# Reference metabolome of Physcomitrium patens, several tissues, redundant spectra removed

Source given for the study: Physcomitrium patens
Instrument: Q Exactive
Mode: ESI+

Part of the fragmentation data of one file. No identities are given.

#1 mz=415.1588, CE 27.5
69.034	595
81.034	973
81.070	560
85.029	885
86.097	353
93.070	999
105.070	332
109.029	586
121.102	454
127.039	801
149.096	418
330.154	307
353.157	553
415.156	736

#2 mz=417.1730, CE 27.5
56.076	31
66.000	29
79.912	37
182.913	40
193.813	36
233.166	50
276.176	47
320.809	40
331.171	84
373.181	287
417.173	999

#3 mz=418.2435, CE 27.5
56.966	377
60.045	911
67.055	410
85.097	355
107.000	399
114.055	999
142.050	536
160.060	530
184.059	464
202.071	487
220.083	468

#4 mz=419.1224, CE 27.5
56.966	999
97.992	335
100.991	420
119.002	193
142.018	158
161.012	266
179.023	284
184.028	207
197.033	149
202.038	343
247.049	397
270.065	908
333.085	298
419.122	276

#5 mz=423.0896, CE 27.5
79.946	48
266.758	65
271.042	67
293.046	61
337.089	101
379.098	360
423.090	999

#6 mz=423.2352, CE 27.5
57.075	212
113.036	328
138.055	513
139.841	256
151.112	293
160.994	294
257.188	304
376.809	314
423.235	999

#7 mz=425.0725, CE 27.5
56.966	403
98.976	512
110.976	137
116.986	207
128.986	246
158.012	170
219.019	142
237.028	374
242.032	259
260.044	174
339.076	999
357.085	815
380.100	218
381.086	440

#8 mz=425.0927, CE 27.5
65.933	181
95.093	204
127.142	197
142.035	242
163.039	968
221.031	538
239.038	268
244.046	309
267.060	239
317.054	247
365.071	595
406.097	999

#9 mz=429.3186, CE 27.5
69.071	33
75.888	30
204.893	37
216.173	44
392.448	44
429.318	999

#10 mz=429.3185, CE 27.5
66.942	42
71.040	40
81.070	75
94.917	43
95.086	51
100.913	45
119.086	48
374.374	59
429.319	999

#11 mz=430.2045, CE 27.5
91.055	279
105.070	278
107.085	290
145.101	342
173.028	297
183.821	317
221.257	298
225.246	336
260.110	308
430.205	999

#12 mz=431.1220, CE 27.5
56.966	386
84.960	172
98.976	358
116.986	301
128.986	159
140.002	211
158.997	151
237.029	169
242.034	161
260.044	136
345.123	999
375.335	133
386.148	407
387.132	418

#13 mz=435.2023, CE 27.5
67.055	25
68.884	21
81.070	42
152.882	27
198.203	30
211.960	27
332.960	28
336.386	28
382.444	28
387.678	31
417.115	30
435.202	999

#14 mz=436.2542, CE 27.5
60.045	962
72.045	542
96.045	619
108.880	334
114.055	860
124.039	341
125.024	328
132.066	516
142.049	460
194.930	403
196.083	541
202.071	849
220.082	999
393.062	417

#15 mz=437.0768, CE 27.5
87.098	36
120.855	37
136.941	71
235.045	95
253.055	846
253.080	72
295.065	999
353.096	45
377.058	81
395.066	679
425.496	43

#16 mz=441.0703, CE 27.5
56.966	631
98.976	726
110.976	242
116.986	398
128.986	299
140.002	419
152.002	332
237.028	293
242.033	566
260.043	307
283.062	287
381.049	217
399.060	285
422.075	999

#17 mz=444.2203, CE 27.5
57.071	74
88.062	89
138.055	84
182.918	94
203.128	131
256.079	105
258.033	96
276.792	104
331.720	105
444.218	999

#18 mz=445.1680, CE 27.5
50.963	81
70.066	117
86.097	205
93.070	126
111.906	98
114.092	96
131.072	84
138.091	91
143.161	82
203.127	98
244.276	103
401.176	224
445.167	999

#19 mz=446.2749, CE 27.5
76.885	727
87.997	682
99.081	623
114.055	999
117.070	863
134.024	652
168.918	672
200.116	645

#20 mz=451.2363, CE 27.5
56.965	354
59.931	68
74.967	71
138.994	76
166.801	93
240.931	105
317.179	607
335.188	130
358.205	999
391.219	182

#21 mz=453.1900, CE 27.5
304.111	90
322.117	78
327.137	157
333.138	141
334.120	80
351.147	278
352.132	105
353.115	140
369.156	269
375.150	118
376.141	75
394.154	274
411.173	383
453.190	999

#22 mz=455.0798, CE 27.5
70.066	272
72.081	67
271.043	114
411.091	321
455.078	999

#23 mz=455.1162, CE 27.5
54.270	42
62.573	50
112.896	999
117.423	52
125.380	64
316.570	67
369.475	63
433.016	85
455.116	678

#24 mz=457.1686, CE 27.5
70.066	229
83.072	231
101.042	249
132.144	263
244.774	389
284.044	331
413.177	491
457.168	999

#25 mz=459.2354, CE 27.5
59.911	127
135.858	152
257.941	161
360.935	156
459.232	999

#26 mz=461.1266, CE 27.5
66.089	59
178.232	79
188.145	77
213.074	262
331.101	222
417.132	156
461.126	999

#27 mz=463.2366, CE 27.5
56.966	244
221.087	21
239.096	27
251.095	345
262.112	31
269.106	207
274.111	94
292.122	999
293.125	38
315.138	25
355.045	26
463.239	49

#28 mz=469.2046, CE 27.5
69.951	28
92.040	39
93.070	31
105.071	40
153.037	32
258.798	36
323.868	38
331.034	40
425.173	46
469.206	999

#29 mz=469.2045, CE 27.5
100.113	24
244.118	32
264.741	31
399.729	34
425.181	65
451.182	30
469.207	999

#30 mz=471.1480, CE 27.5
70.066	125
183.016	178
223.094	999
228.221	161
459.325	195
471.146	734

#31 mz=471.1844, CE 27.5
70.900	27
86.097	999
129.009	31
199.181	113
227.176	218
245.187	131
306.335	31
340.257	44
427.189	37
471.185	115

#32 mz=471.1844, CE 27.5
51.992	117
69.896	154
91.986	146
136.135	164
182.194	177
414.951	201
427.188	396
471.183	999

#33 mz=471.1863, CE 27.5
100.025	112
135.117	91
183.051	89
216.087	116
244.118	111
247.082	168
265.092	234
270.097	438
288.108	999
306.117	159
329.134	124
424.855	103
453.175	169
471.184	395

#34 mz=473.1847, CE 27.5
55.018	404
56.965	999
80.976	625
93.070	523
114.992	641
123.990	534
144.929	596
148.015	539
290.106	930
304.086	936
310.114	715
409.062	654

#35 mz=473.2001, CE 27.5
108.886	105
262.725	119
429.206	377
436.317	131
473.199	999

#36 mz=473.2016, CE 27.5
70.021	301
70.066	999
81.071	646
84.045	433
86.097	750
107.086	486
109.066	683
121.101	511
123.081	568
147.117	476
149.097	488
368.223	394
436.100	447
441.704	417

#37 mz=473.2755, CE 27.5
91.055	24
105.071	23
106.078	24
134.073	46
135.080	999
264.764	21
295.173	37
364.014	22

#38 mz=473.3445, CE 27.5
56.254	41
60.314	38
96.423	48
107.695	49
120.699	42
180.563	49
180.928	43
206.437	46
265.347	56
473.344	999

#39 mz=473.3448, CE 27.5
116.956	41
143.133	38
297.850	47
305.155	50
314.977	50
473.345	999

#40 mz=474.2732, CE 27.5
77.006	151
89.060	133
91.058	52
95.016	536
114.074	177
118.032	999
121.032	50
144.048	57
145.068	273
147.047	289
188.074	62
189.094	815
239.096	53
277.146	444

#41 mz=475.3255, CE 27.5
63.967	8
67.055	13
70.066	21
105.070	12
107.087	8
109.066	14
136.084	13
155.808	10
191.143	15
329.986	12
475.325	999

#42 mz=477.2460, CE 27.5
59.003	125
69.951	127
86.097	249
110.034	147
127.834	153
136.853	159
152.810	182
300.708	186
323.156	187
477.243	999

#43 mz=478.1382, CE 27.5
56.966	711
98.976	999
116.986	559
128.986	353
140.002	523
158.013	294
219.018	357
237.029	489
242.033	804
260.044	639
283.060	891
392.137	858
410.147	543
434.147	390

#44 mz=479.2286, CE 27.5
51.176	18
55.333	17
59.571	16
84.994	20
91.710	47
115.168	21
142.278	19
142.439	20
162.339	21
196.715	22
198.681	22
225.443	22
391.503	24
479.228	999

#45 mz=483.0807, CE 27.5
56.965	995
79.084	321
84.960	450
98.976	815
116.986	604
147.044	611
212.022	466
237.028	431
239.023	460
246.039	454
258.314	523
341.915	447
483.084	999

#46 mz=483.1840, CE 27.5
136.995	26
184.231	29
235.116	46
253.128	58
258.133	29
276.145	87
277.128	29
284.908	27
397.181	73
403.126	27
439.193	385
483.183	999

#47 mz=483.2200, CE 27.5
62.029	44
80.094	48
81.881	41
109.922	44
120.082	47
163.176	45
196.855	43
258.713	49
483.220	999

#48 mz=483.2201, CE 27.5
95.086	87
98.125	72
125.942	81
191.999	87
483.219	999

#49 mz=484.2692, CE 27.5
86.118	560
91.055	835
105.070	999
109.017	608
131.085	533
169.102	590
173.133	724
184.865	534
226.019	571
270.135	641
340.938	648

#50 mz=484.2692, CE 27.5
51.804	689
77.849	804
81.070	989
176.071	999

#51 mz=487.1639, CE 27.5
56.966	846
92.008	94
186.060	119
198.043	189
210.043	139
299.080	207
304.086	999
322.094	247
345.112	186
487.164	226

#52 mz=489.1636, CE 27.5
50.991	232
56.021	239
56.965	444
67.004	207
79.078	223
83.920	232
194.958	269
241.111	305
264.127	314
282.138	410
305.154	383
445.174	999

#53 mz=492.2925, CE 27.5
91.055	999
105.070	39
106.066	21
106.078	89
133.065	30
134.073	344
166.077	21
181.101	97
198.128	153
238.122	83
330.185	523
331.192	99

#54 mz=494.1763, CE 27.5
70.065	336
100.113	357
101.913	312
165.023	328
208.058	639
240.191	396
396.199	999
412.459	414
466.153	410

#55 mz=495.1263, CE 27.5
60.408	80
64.723	91
141.431	111
178.841	104
317.178	109
495.126	999

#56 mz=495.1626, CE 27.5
56.965	999
60.894	318
98.976	681
140.003	570
181.030	422
203.080	362
233.281	348
262.091	362
289.112	688
304.190	325
330.138	406
495.164	940

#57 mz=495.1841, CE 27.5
70.066	26
74.069	17
232.163	28
241.053	23
247.131	58
289.054	57
380.929	25
409.182	122
433.181	43
451.192	199
458.403	25
477.170	52
495.183	999

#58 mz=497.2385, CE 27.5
52.052	439
69.034	855
86.097	855
105.070	999
224.184	678
231.175	736
237.230	694
239.274	685
277.858	701
378.711	729
428.979	753

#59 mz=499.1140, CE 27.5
145.035	246
155.019	234
165.051	280
168.051	263
173.030	291
196.045	454
208.046	238
217.020	240
245.051	999
258.046	377
286.076	172
319.049	219
337.063	302
499.114	252

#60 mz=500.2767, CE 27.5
62.061	806
206.193	902
207.860	974
311.766	919
311.804	882
359.261	999
413.469	962

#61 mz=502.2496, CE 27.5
108.045	526
160.046	326
165.051	363
183.062	492
184.046	999
207.062	313
216.887	303
225.073	394
226.055	349
249.072	495
252.883	295
376.821	348
441.222	279
486.825	289

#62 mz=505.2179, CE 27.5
59.050	999
124.872	177
146.024	366
174.009	145
263.768	185
264.840	162
280.832	147
283.071	323
372.019	188
380.675	191
429.165	207
498.141	184

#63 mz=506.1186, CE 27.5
56.966	88
98.976	200
116.986	109
140.002	114
219.018	126
237.027	148
242.034	135
260.044	126
303.074	244
321.086	263
344.101	282
420.118	117
462.128	999
506.126	331

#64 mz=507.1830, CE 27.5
56.966	220
140.002	95
158.012	132
165.033	72
181.029	132
183.044	100
203.143	277
204.018	97
219.174	999
227.035	90
289.015	75
307.026	170
330.042	564
507.185	283

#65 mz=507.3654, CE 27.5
55.055	43
57.071	70
67.055	90
69.070	52
71.086	83
81.070	87
93.071	53
95.086	45
109.102	47
121.101	44
168.081	42
186.079	46
195.099	66
507.363	999

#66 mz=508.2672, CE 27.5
55.055	612
91.055	859
95.050	731
95.086	765
98.984	690
105.070	999
119.086	842
134.855	608
242.781	659
248.009	708
275.202	748
349.238	723
403.141	705
459.392	706

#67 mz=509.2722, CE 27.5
95.086	18
105.079	14
259.248	17
509.272	999

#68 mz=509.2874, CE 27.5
78.945	44
197.872	50
438.891	47
470.953	46
509.287	999

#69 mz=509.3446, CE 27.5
57.071	143
168.219	113
203.948	100
238.861	116
509.343	999

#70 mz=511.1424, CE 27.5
58.061	35
70.066	29
217.754	32
237.238	33
260.094	35
347.094	44
349.091	55
511.142	999

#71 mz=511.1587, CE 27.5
70.066	663
81.070	407
116.966	370
140.002	428
167.077	379
249.739	451
305.105	576
353.121	450
425.149	958
435.725	474
459.802	497
481.288	431
491.587	503
511.160	999

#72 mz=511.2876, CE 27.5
128.076	37
185.043	47
185.949	42
266.830	38
414.235	45
414.836	46
464.781	43
511.288	999

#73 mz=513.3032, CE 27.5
50.992	20
81.027	19
82.993	27
100.083	21
217.911	29
225.271	25
473.524	26
513.303	999

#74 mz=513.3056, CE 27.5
67.055	470
71.086	420
81.070	498
93.071	414
120.136	375
165.894	396
179.143	999
182.059	428
277.218	606

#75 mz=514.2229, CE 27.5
56.966	202
154.942	232
172.952	449
177.958	191
190.963	156
195.968	428
218.986	224
233.984	190
317.179	289
358.204	300
453.171	429
471.181	607
494.198	999
514.230	175

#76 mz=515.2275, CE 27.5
56.965	273
130.018	321
148.028	322
153.033	157
155.997	149
171.044	362
174.007	419
192.018	270
197.023	999
215.035	293
216.018	158
238.050	378
257.046	154
414.180	658

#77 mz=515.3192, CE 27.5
51.357	20
53.364	22
53.539	23
54.285	21
55.200	23
56.623	22
73.411	24
79.286	27
80.543	23
91.695	23
129.526	31
190.735	28
333.175	30
515.319	999

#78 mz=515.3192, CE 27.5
56.949	62
69.092	73
70.040	66
77.004	71
81.070	78
91.055	94
152.961	80
224.186	78
228.783	87
236.742	70
251.152	104
508.317	89
515.318	999

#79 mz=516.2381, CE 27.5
56.966	225
154.943	268
172.952	755
177.959	359
179.983	233
190.963	326
195.968	610
213.979	259
218.985	436
251.995	328
360.219	517
473.199	892
496.214	999
516.243	336

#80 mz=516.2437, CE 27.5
67.055	355
159.081	999
206.246	305
482.404	380

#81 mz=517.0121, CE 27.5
69.034	33
85.029	68
97.029	41
127.039	22
145.049	23
174.896	999
381.080	59
435.924	23

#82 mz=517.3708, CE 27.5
61.464	59
63.108	59
65.361	65
68.844	69
85.223	71
135.353	95
158.662	85
199.411	76
219.702	89
474.952	82
485.938	95
517.371	999

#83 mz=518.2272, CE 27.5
56.920	231
56.965	458
84.045	235
104.961	219
158.013	842
176.023	509
181.028	789
191.022	288
199.039	609
200.023	999
222.056	296
223.039	418
398.189	295

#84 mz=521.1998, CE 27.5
115.852	144
221.959	147
250.751	152
289.052	999

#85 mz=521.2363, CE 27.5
111.919	292
117.917	305
140.180	276
182.027	348
190.957	318
244.020	303
312.893	290
521.234	999

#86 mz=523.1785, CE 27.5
72.081	306
84.045	452
86.097	376
120.081	402
122.027	296
165.205	288
366.016	340
464.564	355
479.187	564
523.176	999

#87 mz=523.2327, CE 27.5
57.071	260
60.082	235
67.055	272
81.071	270
83.086	222
86.097	849
95.086	252
104.108	770
125.000	398
172.953	322
184.073	999
185.077	241
210.977	335
218.986	292

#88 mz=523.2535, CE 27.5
50.802	660
60.115	600
71.114	624
105.109	738
105.408	753
121.102	999
125.995	717

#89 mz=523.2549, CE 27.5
55.928	20
81.033	22
81.070	23
95.086	32
95.933	23
221.018	22
523.255	999

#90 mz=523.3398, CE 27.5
55.055	673
57.071	699
67.055	999
71.087	801
81.034	916
81.071	764
83.086	954
85.029	666
95.050	601
95.086	759
193.122	674
211.133	908
372.269	597
412.242	603

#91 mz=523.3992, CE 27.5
57.071	896
64.999	518
65.976	416
67.055	888
71.086	424
81.034	999
95.049	542
98.009	534
121.101	658
169.938	611
193.152	500
287.331	561
365.167	570
523.392	757
